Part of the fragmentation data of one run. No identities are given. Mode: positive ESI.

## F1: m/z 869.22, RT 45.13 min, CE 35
526.40:23 654.44:16 773.32:100

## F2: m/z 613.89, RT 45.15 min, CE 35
172.08:69 206.32:31 465.43:100 524.93:68 539.78:62 595.37:71

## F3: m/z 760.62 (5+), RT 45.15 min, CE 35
1954.82:56 1969.51:74 1972.96:39 1982.37:73 1985.83:79 1990.10:48 1990.82:35 1993.33:100 1994.36:66 1997.44:45

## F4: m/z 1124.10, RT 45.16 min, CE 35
742.54:50 760.13:100 992.09:13 1068.37:55 1101.60:72

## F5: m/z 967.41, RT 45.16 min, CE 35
362.81:67 854.26:100

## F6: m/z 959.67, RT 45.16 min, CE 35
709.14:100

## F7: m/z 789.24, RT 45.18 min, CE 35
530.55:37 603.64:100 604.62:46 733.72:56 770.63:58

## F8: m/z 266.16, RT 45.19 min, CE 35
113.07:36 182.08:50 224.41:98 225.01:32 249.17:100

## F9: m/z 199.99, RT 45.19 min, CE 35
83.95:18 97.26:12 101.23:34 101.95:10 117.82:10 157.81:42 158.79:100 182.07:59

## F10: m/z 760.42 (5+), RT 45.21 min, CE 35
1917.14:32 1957.20:21 1972.30:26 1980.33:35 1984.80:47 1986.38:30 1987.21:18 1990.07:16 1998.40:100 1999.26:21

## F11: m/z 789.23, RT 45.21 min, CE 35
466.61:100 672.37:36 741.99:29 748.04:11

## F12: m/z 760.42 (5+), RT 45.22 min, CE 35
1910.11:34 1941.13:100 1967.39:40 1970.12:38 1973.73:38 1980.00:34 1982.35:47 1987.04:38 1992.29:60 1998.63:54

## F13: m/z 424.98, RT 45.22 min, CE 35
185.04:100

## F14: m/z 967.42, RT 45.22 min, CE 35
377.90:31 701.27:21 753.25:100 938.91:74

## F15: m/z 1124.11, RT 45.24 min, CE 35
559.22:69 909.49:100

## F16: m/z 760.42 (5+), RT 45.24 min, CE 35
1903.52:53 1913.43:55 1924.34:29 1925.15:30 1943.78:34 1968.54:25 1971.59:27 1976.95:100 1995.26:73 1996.39:27

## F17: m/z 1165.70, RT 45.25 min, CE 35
821.27:100

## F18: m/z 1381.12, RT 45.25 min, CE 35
1091.61:100 1290.74:51

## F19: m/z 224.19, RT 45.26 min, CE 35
166.10:41 182.95:100 195.94:56 201.02:12 203.54:8 207.12:35

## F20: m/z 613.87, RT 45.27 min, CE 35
298.13:30 549.64:100 585.72:31 593.31:70 597.10:29

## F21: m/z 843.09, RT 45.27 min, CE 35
525.64:100

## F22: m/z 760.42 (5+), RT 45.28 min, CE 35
1956.11:100 1965.94:39 1983.68:42 1986.28:57 1987.93:44 1989.97:48 1993.19:30 1995.02:43 1996.46:34 1998.15:46

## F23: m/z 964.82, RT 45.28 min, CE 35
457.19:47 721.94:100

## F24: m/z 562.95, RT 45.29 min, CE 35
426.16:78 544.61:100

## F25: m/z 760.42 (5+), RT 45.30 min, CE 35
1926.42:16 1935.25:20 1945.86:17 1962.72:15 1978.63:13 1985.35:14 1986.42:17 1989.49:100 1994.98:20 1998.17:16

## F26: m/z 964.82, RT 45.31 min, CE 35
532.56:100

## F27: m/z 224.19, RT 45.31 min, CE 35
134.56:30 135.85:29 182.97:100 197.00:19 206.95:77

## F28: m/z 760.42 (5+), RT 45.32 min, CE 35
1919.45:30 1946.84:66 1957.14:100 1963.07:44 1977.04:37 1980.34:52 1988.33:33 1991.36:85 1994.58:49 1998.94:86

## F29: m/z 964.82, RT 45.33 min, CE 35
533.23:34 554.29:100 727.81:33

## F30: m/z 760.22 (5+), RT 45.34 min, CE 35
1886.11:33 1934.53:28 1947.66:33 1966.01:100 1973.17:63 1977.85:54 1982.85:79 1992.73:29 1995.40:66 1998.08:51

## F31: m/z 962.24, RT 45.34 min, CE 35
430.77:84 434.99:100 769.81:75

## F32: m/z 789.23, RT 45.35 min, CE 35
561.76:60 722.68:87 740.48:100

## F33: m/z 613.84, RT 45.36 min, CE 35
165.75:33 274.97:100 399.81:61 488.64:23 524.01:40

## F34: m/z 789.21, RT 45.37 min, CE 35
403.30:56 407.73:81 542.78:35 608.30:89 690.32:100

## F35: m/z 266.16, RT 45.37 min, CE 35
141.69:100 145.97:76 225.12:80 230.92:35 247.58:47 249.29:20

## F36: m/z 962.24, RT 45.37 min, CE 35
465.47:21 571.41:41 816.56:100

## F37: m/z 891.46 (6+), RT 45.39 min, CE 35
1877.54:43 1902.76:44 1953.07:52 1961.87:37 1965.90:56 1971.78:38 1979.24:68 1986.65:100 1998.59:53 1999.56:64

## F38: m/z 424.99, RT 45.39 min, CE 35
178.72:95 259.09:37 328.06:100 406.18:62 424.82:75

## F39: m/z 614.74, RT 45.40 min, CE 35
530.21:100

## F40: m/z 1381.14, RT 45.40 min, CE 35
376.75:69 515.73:100 531.30:65

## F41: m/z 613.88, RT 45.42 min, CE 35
194.97:100 309.78:67 524.40:64

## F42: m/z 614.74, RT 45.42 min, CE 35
284.91:55 434.25:22 586.82:22 595.40:100 597.01:64

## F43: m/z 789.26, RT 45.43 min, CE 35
300.85:100

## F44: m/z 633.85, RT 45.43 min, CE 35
518.57:4 613.73:100 615.82:9 624.63:25

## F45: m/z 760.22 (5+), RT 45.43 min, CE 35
1912.29:32 1921.00:37 1927.10:44 1940.81:44 1973.03:25 1974.95:41 1986.15:37 1987.57:35 1990.90:21 1999.87:100

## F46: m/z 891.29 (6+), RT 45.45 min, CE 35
1923.23:19 1964.52:19 1975.78:21 1984.79:39 1986.18:24 1990.17:100 1992.24:24 1994.10:22 1994.96:17 1999.62:20

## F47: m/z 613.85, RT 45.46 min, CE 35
169.81:100 437.39:85 581.94:47 595.12:82

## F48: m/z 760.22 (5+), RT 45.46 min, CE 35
1919.18:51 1944.12:43 1955.98:30 1961.88:40 1969.19:100 1971.13:41 1977.30:33 1979.65:59 1987.15:49 1993.20:28

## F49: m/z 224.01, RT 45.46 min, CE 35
152.08:5 165.20:19 182.97:95 188.02:13 193.16:5 207.03:100

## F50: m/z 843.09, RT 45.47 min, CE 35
320.38:73 728.40:100

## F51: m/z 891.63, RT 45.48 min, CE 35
397.45:15 643.46:26 819.00:100 826.97:77

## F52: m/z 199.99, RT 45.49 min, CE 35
126.01:2 136.47:3 158.86:100 182.09:7

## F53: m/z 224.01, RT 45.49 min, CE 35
58.35:15 125.00:3 176.20:5 177.97:7 182.90:85 200.55:3 207.17:100 224.10:8

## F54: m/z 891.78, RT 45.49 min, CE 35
635.52:26 704.47:73 790.00:100

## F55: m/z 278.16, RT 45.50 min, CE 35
113.04:15 214.30:14 229.09:100 231.71:13 233.24:43

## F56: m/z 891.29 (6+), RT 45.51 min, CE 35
1915.60:31 1923.14:33 1928.60:36 1930.89:37 1965.61:100 1974.01:54 1976.07:47 1983.39:49 1993.71:48 1997.58:31

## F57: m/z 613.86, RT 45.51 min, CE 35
497.47:45 570.17:100

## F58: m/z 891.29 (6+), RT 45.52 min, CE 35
1949.93:47 1973.53:46 1978.80:26 1982.93:29 1984.13:100 1990.66:27 1991.72:30 1994.20:31 1996.64:51 1998.24:62

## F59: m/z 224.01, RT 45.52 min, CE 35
178.08:5 182.86:100 192.79:6 207.08:50

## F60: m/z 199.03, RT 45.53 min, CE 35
82.98:28 83.87:12 96.09:14 107.00:15 110.90:30 121.01:20 128.01:11 156.42:22 157.90:82 181.03:100

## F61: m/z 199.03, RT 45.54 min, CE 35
94.97:32 97.24:15 99.71:33 102.02:20 107.02:43 110.42:28 128.18:40 137.34:22 157.89:51 181.14:100

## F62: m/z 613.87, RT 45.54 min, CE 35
583.70:100 590.24:72

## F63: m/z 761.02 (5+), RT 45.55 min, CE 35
1951.53:46 1954.42:44 1961.95:26 1964.53:32 1966.18:100 1977.48:29 1978.45:26 1982.99:37 1995.94:46 1998.98:46

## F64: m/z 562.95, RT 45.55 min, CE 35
326.95:25 411.27:100 537.74:85 545.34:90 562.85:59

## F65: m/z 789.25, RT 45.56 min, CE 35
390.54:16 438.66:25 603.69:37 678.50:23 694.02:48 728.20:34 745.22:27 769.23:48 771.38:32 784.58:100

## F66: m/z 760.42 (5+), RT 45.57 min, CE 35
1923.54:25 1950.45:100 1964.57:62 1971.24:14 1978.52:12 1983.54:20 1989.90:22 1994.69:76 1997.01:49 1997.89:13

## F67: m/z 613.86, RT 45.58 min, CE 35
446.02:43 565.45:100 571.20:32 593.65:41

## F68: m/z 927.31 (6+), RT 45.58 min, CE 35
1885.88:6 1947.72:8 1950.19:10 1958.75:14 1966.25:10 1975.58:17 1991.20:100 1996.32:8 1997.78:9 1999.21:75

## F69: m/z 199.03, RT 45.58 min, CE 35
98.06:21 100.09:24 108.19:15 111.07:18 113.88:34 124.69:16 157.95:100 163.14:18 180.50:21 181.20:94

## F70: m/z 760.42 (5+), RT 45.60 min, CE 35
1914.43:39 1920.11:39 1961.74:29 1975.98:76 1977.13:33 1978.40:55 1979.70:31 1983.20:28 1984.42:100 1998.79:76

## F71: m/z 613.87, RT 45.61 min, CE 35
262.21:51 326.27:83 361.13:21 406.02:32 491.12:63 577.96:65 602.77:100

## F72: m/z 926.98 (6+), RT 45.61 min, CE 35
1917.78:41 1951.18:26 1958.55:39 1970.42:29 1978.19:32 1985.24:100 1988.66:24 1989.62:69 1992.30:57 1993.41:28

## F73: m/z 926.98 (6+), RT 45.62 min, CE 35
1931.99:45 1953.89:44 1971.99:100 1973.40:25 1977.24:43 1984.56:29 1987.46:25 1990.51:26 1991.18:38 1998.29:24

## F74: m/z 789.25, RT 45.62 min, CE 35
587.60:100 603.23:19 603.91:22 639.72:59 722.81:72 771.78:41

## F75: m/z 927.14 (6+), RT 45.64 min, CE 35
1883.75:30 1918.56:31 1965.17:56 1967.43:59 1970.34:41 1976.14:42 1983.14:41 1987.44:100 1995.64:34 1996.95:37

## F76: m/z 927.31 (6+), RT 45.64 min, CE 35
1922.54:29 1923.47:25 1944.46:24 1947.29:42 1953.84:30 1955.98:63 1966.47:24 1971.96:22 1993.12:100 1999.79:87

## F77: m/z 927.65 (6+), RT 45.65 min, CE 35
1885.28:43 1925.61:100 1948.69:21 1949.56:23 1960.09:49 1969.80:33 1978.97:24 1982.11:40 1993.60:41 1995.89:23

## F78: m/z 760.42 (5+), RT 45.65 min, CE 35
1881.38:73 1896.51:58 1918.25:52 1944.17:36 1957.07:47 1975.96:100 1983.28:55 1985.29:98 1986.54:68 1998.72:38

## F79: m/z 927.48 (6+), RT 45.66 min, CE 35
1877.43:34 1952.75:21 1954.55:35 1957.85:75 1969.10:27 1981.04:24 1982.28:27 1986.47:83 1988.67:19 1995.64:100

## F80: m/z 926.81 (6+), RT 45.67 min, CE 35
1852.03:24 1944.61:45 1953.74:33 1955.32:29 1964.19:68 1974.17:34 1976.07:28 1980.53:45 1988.00:31 1996.04:100

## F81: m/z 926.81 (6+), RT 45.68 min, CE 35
1889.95:46 1918.94:58 1948.27:51 1950.30:39 1978.99:100 1988.71:57 1989.54:79 1997.23:35 1998.25:37 1999.12:54

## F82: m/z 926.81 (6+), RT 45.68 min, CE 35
1883.50:41 1935.93:42 1941.02:47 1963.99:91 1976.10:42 1980.41:51 1984.49:44 1987.04:100 1993.15:85 1994.40:64

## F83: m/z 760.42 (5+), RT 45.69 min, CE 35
1919.51:13 1961.80:28 1973.73:16 1980.44:100 1982.28:26 1983.73:32 1988.20:31 1993.63:13 1997.72:18 1999.95:20

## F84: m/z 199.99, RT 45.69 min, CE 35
83.19:3 94.78:5 95.82:4 99.88:4 138.22:4 148.20:4 158.85:100 176.83:2

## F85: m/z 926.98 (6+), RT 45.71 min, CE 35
1947.24:31 1954.23:31 1965.86:46 1966.89:28 1968.04:31 1978.43:61 1980.12:42 1987.75:100 1992.04:46 1997.08:67

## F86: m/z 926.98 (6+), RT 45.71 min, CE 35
1961.59:41 1968.16:35 1968.99:70 1975.25:24 1978.18:36 1980.77:27 1986.41:28 1989.78:37 1995.58:29 1999.39:100

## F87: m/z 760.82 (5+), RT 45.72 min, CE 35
1928.01:14 1952.43:16 1976.17:14 1977.91:25 1979.45:39 1981.42:20 1994.83:16 1995.64:32 1997.19:100 1999.72:57

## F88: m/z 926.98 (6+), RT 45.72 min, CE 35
1938.17:18 1960.78:21 1974.95:23 1977.10:33 1980.41:17 1991.78:35 1993.59:19 1994.26:70 1997.16:100 1999.80:19

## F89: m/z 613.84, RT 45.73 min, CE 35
186.96:60 277.48:41 355.20:22 458.57:21 501.20:21 514.98:100 551.99:30 587.80:53 592.20:80 597.45:18

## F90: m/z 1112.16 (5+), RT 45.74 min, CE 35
1901.40:20 1921.85:78 1948.42:100 1956.74:22 1960.05:21 1964.46:51 1968.82:34 1979.81:74 1982.98:53 1999.56:19

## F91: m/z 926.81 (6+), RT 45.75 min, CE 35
1879.85:25 1942.64:46 1970.19:33 1971.08:100 1975.50:73 1979.75:32 1986.03:36 1991.82:73 1996.45:38 1997.59:47

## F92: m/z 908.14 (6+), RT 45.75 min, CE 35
1910.40:44 1943.30:93 1961.34:29 1977.35:100 1978.25:34 1982.89:34 1986.69:94 1988.22:53 1997.70:50 1999.68:41

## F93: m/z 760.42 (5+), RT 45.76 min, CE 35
1930.96:100 1950.35:89 1963.55:23 1975.43:90 1981.74:66 1982.44:61 1984.11:57 1985.45:38 1990.57:66 1996.48:47

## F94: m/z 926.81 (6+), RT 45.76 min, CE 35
1941.31:17 1947.29:23 1969.12:40 1969.75:100 1981.04:40 1985.18:44 1987.21:25 1994.35:24 1996.56:27 1999.64:32

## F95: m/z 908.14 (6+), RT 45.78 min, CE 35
1805.18:49 1927.37:80 1940.42:40 1962.26:33 1964.65:39 1975.34:33 1978.08:100 1985.31:31 1994.03:28 1998.26:60

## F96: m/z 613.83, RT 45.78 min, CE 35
358.31:19 375.20:19 457.44:43 492.76:48 591.44:100 594.19:56

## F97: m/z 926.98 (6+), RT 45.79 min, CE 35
1929.85:38 1940.65:36 1951.35:80 1960.47:35 1979.74:56 1985.85:100 1989.75:33 1992.77:30 1995.86:28 1999.51:31

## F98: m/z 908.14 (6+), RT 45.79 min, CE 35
1918.00:86 1930.38:22 1955.15:17 1962.69:25 1965.93:100 1985.54:21 1987.67:23 1992.45:49 1996.98:30 1999.81:19

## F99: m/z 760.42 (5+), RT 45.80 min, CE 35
1944.20:33 1951.26:33 1953.86:53 1960.28:35 1965.26:30 1974.76:100 1982.38:27 1989.78:47 1992.97:89 1994.31:98

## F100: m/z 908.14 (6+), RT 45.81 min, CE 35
1951.74:17 1965.41:28 1966.09:28 1976.33:16 1982.39:15 1987.09:100 1988.37:44 1994.43:80 1996.97:26 1998.05:22

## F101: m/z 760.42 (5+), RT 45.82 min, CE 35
1823.41:19 1891.23:17 1936.55:27 1949.02:54 1963.70:49 1969.51:100 1972.91:32 1977.74:30 1985.17:48 1993.61:37

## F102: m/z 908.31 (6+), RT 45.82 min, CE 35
1872.09:81 1910.73:100 1925.65:44 1938.51:56 1956.98:54 1972.64:36 1973.75:75 1982.63:47 1986.64:59 1989.74:44

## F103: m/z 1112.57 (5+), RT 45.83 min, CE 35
1947.30:32 1958.59:33 1979.97:39 1983.59:100 1989.96:46 1991.57:73 1994.78:69 1997.03:95 1999.00:47 1999.63:68

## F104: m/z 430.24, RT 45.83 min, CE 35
216.13:100 298.10:13 334.31:3 357.99:3 394.43:5 411.66:7 412.45:2 418.05:9 421.78:3

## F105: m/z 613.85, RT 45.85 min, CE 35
341.03:49 375.42:84 540.83:71 574.47:100

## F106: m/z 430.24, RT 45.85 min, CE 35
216.18:100 298.20:6 388.83:18 411.73:9

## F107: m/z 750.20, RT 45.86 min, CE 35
568.02:100 582.57:37 673.23:92 681.27:62

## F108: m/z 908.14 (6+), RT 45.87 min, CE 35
1916.65:18 1934.95:29 1955.47:20 1956.08:18 1965.04:18 1973.01:38 1978.49:20 1985.30:28 1998.47:52 1999.54:100

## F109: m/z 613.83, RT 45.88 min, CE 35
432.08:83 541.89:100

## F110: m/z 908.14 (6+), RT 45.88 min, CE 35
1923.96:26 1925.05:67 1940.20:27 1950.54:23 1956.03:31 1987.82:46 1994.97:100 1995.83:51 1997.44:53 1999.76:36

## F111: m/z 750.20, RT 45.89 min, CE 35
734.78:100

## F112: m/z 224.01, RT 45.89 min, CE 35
117.57:3 139.89:10 167.02:8 182.95:100 195.90:4 200.92:4 206.07:2 207.07:21

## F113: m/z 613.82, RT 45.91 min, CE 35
486.21:100 530.01:14 595.96:23 596.66:16

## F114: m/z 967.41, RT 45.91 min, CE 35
802.68:24 901.01:28 915.50:9 929.37:100 931.01:25

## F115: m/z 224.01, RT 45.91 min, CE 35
122.06:13 182.96:100 207.07:33

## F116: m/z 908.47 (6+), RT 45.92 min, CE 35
1917.52:65 1944.90:90 1946.32:89 1950.26:37 1955.28:42 1958.97:32 1960.59:100 1973.75:73 1977.71:55 1989.34:38

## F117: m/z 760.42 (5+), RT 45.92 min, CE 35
1864.33:43 1890.71:32 1930.45:40 1945.04:45 1966.73:34 1973.27:100 1982.59:37 1986.69:90 1988.94:50 1991.85:50

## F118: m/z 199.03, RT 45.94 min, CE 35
82.00:38 95.05:17 100.83:36 107.01:14 110.92:34 135.26:49 136.19:42 138.07:51 157.82:95 181.12:100

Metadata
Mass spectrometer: LTQ-FT (Thermo Fisher Scientific)
Sample: a blank or control run
Data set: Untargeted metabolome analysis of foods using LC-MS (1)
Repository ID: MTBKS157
